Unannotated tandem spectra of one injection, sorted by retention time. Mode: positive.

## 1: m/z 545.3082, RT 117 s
#m/z,Height [%]
70.065,18
212.114,20
213.092,33
215.143,41
227.109,21
230.120,100
231.104,17
244.126,85
245.132,16
296.152,20
314.133,20
316.183,31
331.173,25
332.152,28

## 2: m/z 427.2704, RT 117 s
#m/z,Height [%]
70.067,16
86.098,14
147.083,8
181.110,9
183.152,52
184.154,7
195.111,9
197.130,8
211.148,20
217.122,100
218.119,8
229.158,9
244.134,22
314.174,72

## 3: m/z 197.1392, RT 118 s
#m/z,Height [%]
71.069,10
72.085,12
96.008,10
98.062,22
103.058,14
109.091,9
124.113,24
136.099,7
153.071,22
154.076,100
156.079,10
169.135,32
170.142,9
180.102,14

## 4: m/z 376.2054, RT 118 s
#m/z,Height [%]
70.067,13
116.076,17
125.073,17
136.079,40
155.083,25
181.103,15
221.149,12
229.158,51
233.133,29
234.139,12
239.139,12
267.132,15
312.194,100
313.195,12

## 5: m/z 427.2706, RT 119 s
#m/z,Height [%]
70.067,14
86.098,11
98.067,7
166.060,8
183.154,23
197.132,13
203.101,10
211.149,8
215.139,14
217.122,100
229.165,7
312.181,7
314.175,40
315.179,11

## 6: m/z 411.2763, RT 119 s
#m/z,Height [%]
116.074,12
171.152,12
213.127,100
214.128,13
215.144,6
244.134,11

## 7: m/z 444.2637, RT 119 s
#m/z,Height [%]
70.065,5
84.046,5
130.054,14
147.079,26
169.137,5
173.131,33
185.092,4
199.106,6
213.116,7
227.105,14
231.102,33
244.133,100
245.131,18

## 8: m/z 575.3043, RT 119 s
#m/z,Height [%]
115.089,11
120.081,15
187.113,16
197.128,11
216.107,19
217.134,99
226.123,28
227.112,12
245.133,40
331.165,32
332.166,13
428.215,100
429.219,23
430.219,21

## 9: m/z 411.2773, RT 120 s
#m/z,Height [%]
70.067,8
116.073,11
171.151,10
213.127,100
214.130,11

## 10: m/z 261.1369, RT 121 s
#m/z,Height [%]
70.069,11
84.082,10
91.057,14
98.062,58
107.053,100
113.074,15
119.050,16
127.086,10
136.077,48
154.077,47
155.079,43
156.103,10
170.059,10
237.147,11

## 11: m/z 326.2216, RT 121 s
#m/z,Height [%]
70.061,6
71.069,5
86.097,10
98.061,7
116.074,13
183.151,5
190.035,9
213.126,100
214.131,11
229.154,8

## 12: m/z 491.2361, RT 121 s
#m/z,Height [%]
120.085,20
171.079,18
181.099,11
182.048,40
183.152,13
215.141,10
217.137,18
229.157,100
230.163,10
244.135,29
245.130,14
263.073,14
341.186,35
342.186,10

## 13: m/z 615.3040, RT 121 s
#m/z,Height [%]
129.103,5
209.094,6
222.124,6
240.138,14
247.114,100
248.116,8
249.113,7
286.141,4
351.167,12
369.176,17

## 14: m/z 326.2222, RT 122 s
#m/z,Height [%]
70.067,13
86.098,10
116.075,14
183.148,17
190.032,4
211.146,5
213.127,100
214.128,16
229.165,11

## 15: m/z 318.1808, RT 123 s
#m/z,Height [%]
70.067,11
86.098,11
120.088,11
125.073,21
128.072,10
147.116,22
153.105,23
173.135,18
197.100,9
227.122,27
244.166,17
255.116,20
300.174,100
301.176,11

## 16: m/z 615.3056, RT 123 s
#m/z,Height [%]
209.097,8
213.092,12
229.158,26
230.123,10
240.141,8
241.091,11
247.116,100
258.115,13
339.209,9
351.168,15
358.141,8
368.164,12
369.173,23
386.166,11

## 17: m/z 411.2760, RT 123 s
#m/z,Height [%]
70.068,5
71.069,5
72.082,10
102.075,7
111.090,5
116.073,21
135.068,5
157.052,5
171.148,18
213.127,100
214.128,14
220.093,5
305.172,5
351.072,5

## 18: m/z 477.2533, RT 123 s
#m/z,Height [%]
150.056,13
151.065,52
157.099,35
168.066,20
184.128,6
185.098,9
214.053,17
215.057,11
221.101,7
229.158,100
230.165,16
237.138,7
378.120,11
379.139,6

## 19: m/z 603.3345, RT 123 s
#m/z,Height [%]
70.068,7
136.076,6
147.079,14
169.133,10
170.142,5
197.131,17
227.114,7
233.132,6
244.132,100
245.131,7
261.123,9
407.197,9
504.244,9
603.328,6

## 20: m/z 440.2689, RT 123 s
#m/z,Height [%]
70.068,31
86.098,33
167.086,44
183.153,47
184.109,20
195.078,44
196.065,78
199.117,31
211.152,57
212.105,100
213.098,73
229.157,32
230.123,28
327.171,51

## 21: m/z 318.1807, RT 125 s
#m/z,Height [%]
70.067,33
84.085,20
120.084,12
125.072,17
130.069,25
153.103,15
160.079,11
217.143,23
226.158,10
227.120,42
244.168,41
255.118,27
300.174,100
301.179,22

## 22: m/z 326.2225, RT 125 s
#m/z,Height [%]
70.067,10
86.099,12
116.074,20
183.150,8
190.031,4
213.128,100
214.128,23
229.159,7

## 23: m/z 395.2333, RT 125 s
#m/z,Height [%]
110.074,54
155.096,45
176.090,19
183.159,17
207.125,24
211.153,30
217.121,71
231.088,17
235.120,14
245.123,32
249.099,33
252.149,15
266.131,100
300.156,15

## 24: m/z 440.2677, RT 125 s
#m/z,Height [%]
167.086,19
183.149,38
184.112,41
196.063,63
211.146,37
212.107,100
213.094,48
229.154,29
230.119,46
286.174,15
310.144,23
326.197,19
327.171,57
328.167,18

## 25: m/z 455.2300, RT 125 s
#m/z,Height [%]
70.067,12
84.045,8
181.103,9
183.152,4
195.080,11
209.126,9
211.149,9
213.093,4
215.144,100
216.145,10
241.082,8
245.118,7
281.116,4
320.123,5

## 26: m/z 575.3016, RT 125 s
#m/z,Height [%]
70.068,12
120.088,21
167.121,14
195.115,11
215.138,14
217.135,99
218.142,15
226.123,30
234.109,21
245.133,65
331.169,36
332.167,11
428.218,100
429.216,31

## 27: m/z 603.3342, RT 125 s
#m/z,Height [%]
70.068,9
130.050,5
147.082,13
169.137,23
197.130,20
215.141,5
227.106,5
233.137,13
244.133,100
245.130,18
261.125,20
342.186,11
360.194,15
407.200,8

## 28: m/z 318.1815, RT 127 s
#m/z,Height [%]
70.067,17
84.082,21
120.084,9
125.075,15
130.074,12
147.118,10
153.105,20
181.099,16
217.132,7
227.122,36
228.117,8
244.170,34
300.174,100
301.173,15

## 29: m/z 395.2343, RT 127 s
#m/z,Height [%]
110.075,57
155.096,100
181.102,11
208.111,13
217.122,54
218.128,12
221.108,14
245.117,17
248.113,19
249.102,65
266.127,69
267.127,18
314.171,14
363.185,21

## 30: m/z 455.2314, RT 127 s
#m/z,Height [%]
70.069,10
86.098,6
169.134,7
181.099,7
183.157,8
195.079,10
209.093,4
211.147,15
215.142,100
216.144,9
225.126,4
245.115,4
266.123,5
272.146,4

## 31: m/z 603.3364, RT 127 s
#m/z,Height [%]
136.080,5
147.079,12
169.137,12
197.132,14
227.106,6
233.131,7
244.132,100
245.135,10
261.128,8
360.190,5
407.196,9
504.249,7

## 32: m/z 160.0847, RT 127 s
#m/z,Height [%]
105.048,37
106.070,29
117.063,100
118.071,60
120.079,48
133.061,33
134.062,43
145.053,30

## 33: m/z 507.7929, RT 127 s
#m/z,Height [%]
110.075,17
155.093,27
217.121,100
223.123,23
237.122,32
266.127,31
300.148,18
314.171,82
328.185,19
345.173,22
346.152,20
363.181,41
473.222,20
474.216,28

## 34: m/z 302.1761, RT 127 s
#m/z,Height [%]
70.066,18
72.080,19
84.047,23
84.087,14
130.055,19
136.080,51
147.081,20
169.139,100
197.133,27
215.093,16
227.107,37
233.133,58
244.134,37
261.135,27

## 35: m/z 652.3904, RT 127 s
#m/z,Height [%]
181.099,5
208.110,13
209.100,5
217.121,27
226.122,6
276.173,7
314.174,100
315.175,14
321.198,6
322.180,11
339.205,19
427.255,5
436.259,5
634.352,11

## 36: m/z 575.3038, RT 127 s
#m/z,Height [%]
70.070,15
120.084,30
215.144,24
216.111,15
217.136,64
226.118,49
230.114,43
231.119,20
234.116,17
245.131,60
323.175,13
331.171,52
428.214,100
429.212,14

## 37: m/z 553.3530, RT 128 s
#m/z,Height [%]
86.098,8
147.079,9
183.151,20
197.128,4
203.110,4
211.147,33
212.105,11
227.108,9
229.153,7
244.132,100
245.134,13
292.215,5
343.204,5
407.264,4

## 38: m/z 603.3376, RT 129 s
#m/z,Height [%]
136.079,5
147.080,14
169.136,11
197.131,16
227.105,5
233.130,5
244.134,100
245.135,11
261.126,6
360.193,5
407.196,8
504.244,5

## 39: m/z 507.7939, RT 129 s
#m/z,Height [%]
70.068,13
155.096,18
191.086,19
217.122,100
235.122,14
266.127,31
314.175,50
328.186,18
345.171,23
346.152,24
363.182,28
364.178,14
473.225,16
474.210,39

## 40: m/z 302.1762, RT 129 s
#m/z,Height [%]
70.067,92
84.048,29
98.062,32
130.054,25
131.059,19
136.080,78
147.075,31
169.136,66
170.142,21
197.133,70
198.136,22
227.104,57
233.133,100
244.131,52

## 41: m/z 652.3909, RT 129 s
#m/z,Height [%]
183.152,5
208.110,15
209.099,6
211.148,5
217.121,26
226.125,6
276.173,7
314.175,100
315.177,14
321.193,9
322.182,12
339.207,21
427.257,6
634.357,12

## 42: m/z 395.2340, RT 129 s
#m/z,Height [%]
70.067,54
84.047,24
110.074,100
121.080,25
155.094,79
176.088,28
183.147,38
207.102,28
217.120,85
221.108,24
249.105,43
266.127,95
267.128,34
363.186,26

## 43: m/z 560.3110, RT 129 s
#m/z,Height [%]
199.117,5
203.106,29
217.121,100
218.124,8
231.102,53
245.121,7
330.205,6

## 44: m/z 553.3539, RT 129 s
#m/z,Height [%]
147.078,14
169.138,6
183.151,12
197.132,5
198.131,4
211.145,31
212.109,8
229.157,10
244.133,100
245.133,7
310.213,6
327.168,7
407.256,4

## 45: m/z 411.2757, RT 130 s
#m/z,Height [%]
70.068,8
72.083,16
108.081,5
110.078,12
116.078,5
156.079,6
171.149,15
197.130,7
211.149,7
213.127,100
214.126,10
244.141,7
245.125,7
298.192,5

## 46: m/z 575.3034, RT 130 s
#m/z,Height [%]
120.084,15
126.060,13
198.127,15
216.099,21
217.135,100
226.122,29
234.112,12
244.130,20
245.130,33
314.142,13
323.177,18
331.160,44
428.211,78
429.217,18

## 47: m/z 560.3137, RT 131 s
#m/z,Height [%]
86.098,5
203.107,29
217.123,100
218.126,7
231.102,60
232.106,5
245.119,4

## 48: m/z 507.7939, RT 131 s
#m/z,Height [%]
70.067,19
110.074,19
155.097,18
217.121,100
235.126,16
249.101,18
266.128,33
314.176,48
328.186,20
345.171,16
346.155,22
363.185,32
473.227,27
474.214,32

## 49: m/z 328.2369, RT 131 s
#m/z,Height [%]
70.067,30
98.062,10
183.150,10
190.036,8
197.134,5
208.106,8
210.083,12
213.129,17
215.142,48
229.158,100
230.161,28
276.172,9
322.191,5
323.179,6

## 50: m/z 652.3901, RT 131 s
#m/z,Height [%]
181.103,5
208.114,14
209.103,5
211.149,5
217.122,33
226.122,5
276.178,4
314.175,100
315.180,20
321.196,7
322.177,15
339.208,17
634.358,12
635.367,4

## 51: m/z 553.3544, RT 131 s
#m/z,Height [%]
147.080,8
167.085,4
169.140,6
183.152,17
184.112,6
211.146,24
212.108,25
227.109,7
229.156,5
230.123,5
244.133,100
245.137,12
327.171,5

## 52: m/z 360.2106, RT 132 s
#m/z,Height [%]
70.068,15
111.050,8
139.053,12
181.061,26
183.150,16
201.119,13
212.099,10
217.140,9
229.016,8
229.158,100
230.164,22
247.125,12
263.145,12
284.061,9

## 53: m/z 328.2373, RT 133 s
#m/z,Height [%]
70.068,22
86.103,6
98.063,8
116.074,6
169.139,21
170.143,5
181.097,5
183.151,14
191.033,8
213.123,21
215.143,73
216.146,8
229.159,100
230.164,25

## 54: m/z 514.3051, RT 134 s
#m/z,Height [%]
155.087,37
156.088,20
169.135,27
187.075,24
197.131,24
213.128,33
243.140,35
256.126,28
261.146,26
284.129,98
285.133,20
286.128,27
415.224,100
416.235,41

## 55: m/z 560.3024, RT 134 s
#m/z,Height [%]
141.106,17
169.098,34
185.090,7
203.104,9
211.146,10
215.141,9
217.127,12
229.156,20
231.111,10
244.133,19
245.117,100
246.116,20
392.176,13
531.719,8

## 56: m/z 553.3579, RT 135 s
#m/z,Height [%]
147.081,12
183.154,12
211.149,21
227.107,5
244.136,100
245.137,10
310.218,4

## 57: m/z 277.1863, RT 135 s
#m/z,Height [%]
70.068,62
84.048,17
86.098,42
130.054,20
137.073,16
147.079,25
151.127,16
169.136,41
183.154,75
197.131,12
211.146,100
212.151,14
227.105,25
244.132,16

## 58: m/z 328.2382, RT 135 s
#m/z,Height [%]
70.067,12
86.096,4
169.135,6
215.143,100
216.146,12
217.150,6
229.159,9

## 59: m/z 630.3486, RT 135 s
#m/z,Height [%]
120.084,5
129.106,11
147.084,15
226.128,6
240.140,5
244.134,100
245.135,23
246.135,5
337.195,5
359.213,4
369.198,6
387.208,9
391.202,12

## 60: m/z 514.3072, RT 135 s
#m/z,Height [%]
155.085,56
159.079,17
169.136,26
187.077,18
197.130,24
243.138,32
256.135,19
284.127,99
302.137,13
318.166,13
383.194,14
397.205,13
415.221,100
416.219,19

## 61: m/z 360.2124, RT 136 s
#m/z,Height [%]
70.067,12
71.070,4
104.056,9
152.069,5
170.063,4
211.054,5
211.146,5
217.135,5
229.157,100
230.161,21
244.143,5
247.115,5
248.119,6
265.096,5

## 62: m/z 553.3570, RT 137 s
#m/z,Height [%]
147.081,16
169.136,5
183.151,14
211.148,24
227.108,5
244.135,100
245.137,13
310.217,5

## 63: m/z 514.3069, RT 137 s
#m/z,Height [%]
127.090,12
155.085,40
169.138,29
187.075,19
197.132,33
243.137,33
254.154,18
256.137,19
261.150,10
284.129,91
285.130,9
397.213,24
415.222,100
416.225,14

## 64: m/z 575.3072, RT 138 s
#m/z,Height [%]
120.085,27
198.129,15
216.106,14
217.135,79
218.143,17
226.123,31
234.111,21
245.132,41
314.142,13
323.181,10
331.166,57
332.169,16
428.215,100
429.220,28

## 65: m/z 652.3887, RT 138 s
#m/z,Height [%]
70.068,11
208.115,10
209.094,9
211.142,17
217.122,40
218.130,11
226.125,13
276.172,10
314.175,100
315.177,11
321.194,9
322.177,17
339.207,30
634.357,12

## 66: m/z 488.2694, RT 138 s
#m/z,Height [%]
70.070,24
86.098,10
120.083,17
136.082,12
147.077,19
195.118,13
211.146,11
217.137,66
233.126,13
244.134,82
245.124,44
279.133,20
341.186,100
342.195,18

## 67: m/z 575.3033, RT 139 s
#m/z,Height [%]
70.068,11
120.084,17
198.125,14
216.105,12
217.135,92
218.136,7
226.124,28
234.111,14
245.131,52
314.142,7
323.173,10
331.164,55
428.219,100
429.222,16

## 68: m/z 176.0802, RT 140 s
#m/z,Height [%]
68.014,9
116.049,9
118.034,4
119.013,4
120.051,11
130.067,17
158.063,18
159.072,100
160.070,12
174.094,13

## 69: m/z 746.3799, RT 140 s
#m/z,Height [%]
147.115,9
167.087,10
195.076,10
217.136,73
226.160,8
244.171,100
259.083,30
292.134,10
293.157,8
411.202,19
475.199,10
488.287,22
682.357,38
683.359,13

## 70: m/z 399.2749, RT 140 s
#m/z,Height [%]
70.068,10
143.120,14
183.146,10
211.155,6
229.157,100
230.160,14

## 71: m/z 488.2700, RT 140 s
#m/z,Height [%]
70.066,12
120.083,20
126.053,11
147.078,14
189.141,9
211.145,12
217.136,57
218.140,9
227.109,11
244.132,100
245.131,47
341.186,98
342.189,13
374.207,8

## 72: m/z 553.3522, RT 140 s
#m/z,Height [%]
147.084,13
183.150,30
195.082,18
211.149,32
212.106,28
213.117,13
229.158,100
230.124,30
244.132,47
245.121,34
309.146,15
325.191,24
326.201,16
440.259,14

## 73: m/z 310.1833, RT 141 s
#m/z,Height [%]
70.068,18
84.083,20
85.084,6
104.056,9
120.086,30
129.099,5
130.090,8
147.115,29
217.137,28
226.157,12
227.149,11
244.170,100
245.167,8
300.173,10

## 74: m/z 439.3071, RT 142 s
#m/z,Height [%]
70.065,10
116.071,5
183.153,56
184.156,8
197.137,8
211.148,100
212.155,9
213.126,30
217.122,7
227.179,6
229.157,40
230.159,6
326.209,59
327.215,14

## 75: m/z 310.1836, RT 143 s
#m/z,Height [%]
70.068,33
84.081,17
104.054,14
120.083,28
129.105,10
130.089,16
147.116,52
217.137,43
218.140,6
226.160,11
244.169,100
245.166,16
246.140,5
300.172,8

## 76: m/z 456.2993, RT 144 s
#m/z,Height [%]
115.089,14
169.136,29
197.134,46
198.129,58
211.151,14
226.123,76
227.123,15
242.153,60
243.139,65
245.133,18
260.164,27
263.142,21
340.188,29
357.217,100

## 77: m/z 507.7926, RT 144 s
#m/z,Height [%]
110.072,26
181.099,44
211.151,27
217.125,100
227.120,39
244.167,29
255.119,26
296.160,28
300.145,25
314.174,42
318.149,23
363.180,37
392.163,27
443.231,26

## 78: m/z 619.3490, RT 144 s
#m/z,Height [%]
201.106,10
215.110,8
217.139,13
226.157,18
229.107,21
244.170,100
245.170,12
304.172,6
314.182,6
358.161,7
376.178,32
377.176,10
473.221,8
488.298,16

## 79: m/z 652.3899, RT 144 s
#m/z,Height [%]
199.109,7
208.110,15
209.101,10
211.145,8
217.120,27
244.137,11
314.175,100
315.182,20
321.196,18
322.185,17
339.206,26
391.233,8
436.261,9
634.355,11

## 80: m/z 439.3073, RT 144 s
#m/z,Height [%]
86.098,31
98.061,8
116.074,11
183.154,77
184.154,13
195.118,8
211.148,100
212.157,8
213.127,14
229.160,78
230.158,6
263.138,8
326.208,46
327.215,8

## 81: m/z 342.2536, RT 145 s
#m/z,Height [%]
70.064,5
86.098,14
110.078,5
183.154,9
211.152,6
229.159,100
230.160,13

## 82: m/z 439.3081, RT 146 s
#m/z,Height [%]
70.068,20
86.098,10
116.075,12
167.150,5
183.153,56
184.164,10
211.148,100
213.125,6
226.167,6
229.157,94
230.162,16
324.231,8
326.212,68
327.212,7

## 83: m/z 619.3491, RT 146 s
#m/z,Height [%]
104.058,9
120.086,12
147.116,6
201.109,17
217.137,12
226.155,11
229.104,15
244.169,100
245.157,12
358.157,7
376.171,23
377.177,6
391.238,17
488.293,15

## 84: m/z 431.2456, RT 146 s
#m/z,Height [%]
70.068,23
99.055,16
104.058,15
116.074,21
120.087,28
141.108,51
169.101,100
217.139,69
218.141,15
229.155,15
244.171,86
245.133,61
263.143,30
264.160,15

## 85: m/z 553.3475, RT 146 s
#m/z,Height [%]
183.149,9
184.113,13
211.147,21
212.108,28
213.122,9
229.159,100
230.121,11
244.134,14
267.135,9
309.149,18
325.194,18
326.185,11
343.198,11
440.254,17

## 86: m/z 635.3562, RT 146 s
#m/z,Height [%]
203.114,9
211.155,6
213.126,5
217.124,24
243.144,5
244.137,7
245.132,7
260.073,5
277.089,7
314.175,100
315.177,11
341.180,10
391.239,5
427.259,7

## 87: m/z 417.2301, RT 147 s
#m/z,Height [%]
70.068,13
116.073,7
117.078,4
120.083,22
127.091,67
128.090,7
155.084,100
156.086,5
217.134,14
244.167,8
263.146,9
274.159,6
302.158,6

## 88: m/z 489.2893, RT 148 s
#m/z,Height [%]
70.067,12
116.073,12
136.079,25
183.151,78
211.147,88
233.132,100
234.134,11
245.132,16
261.128,62
263.137,13
279.137,33
280.141,9
374.208,13
376.193,12

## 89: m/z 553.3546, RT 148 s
#m/z,Height [%]
167.085,9
183.152,22
184.112,17
195.084,7
211.147,19
212.106,39
229.157,100
230.158,13
267.139,11
309.147,17
325.192,18
326.184,13
343.200,13
440.253,18

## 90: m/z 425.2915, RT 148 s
#m/z,Height [%]
86.098,19
116.073,11
169.135,62
170.144,5
183.153,61
184.155,8
197.133,40
198.134,8
211.147,100
212.151,5
215.141,21
229.160,8
310.214,13
312.198,11

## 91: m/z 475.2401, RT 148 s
#m/z,Height [%]
171.076,16
183.153,11
219.081,20
229.157,100
230.158,13

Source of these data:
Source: Pseudomonas aeruginosa
Mass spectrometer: microTOF LC
Sample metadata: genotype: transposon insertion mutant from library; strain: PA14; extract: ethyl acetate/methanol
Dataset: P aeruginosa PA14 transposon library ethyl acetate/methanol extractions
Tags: proteomics
Accession: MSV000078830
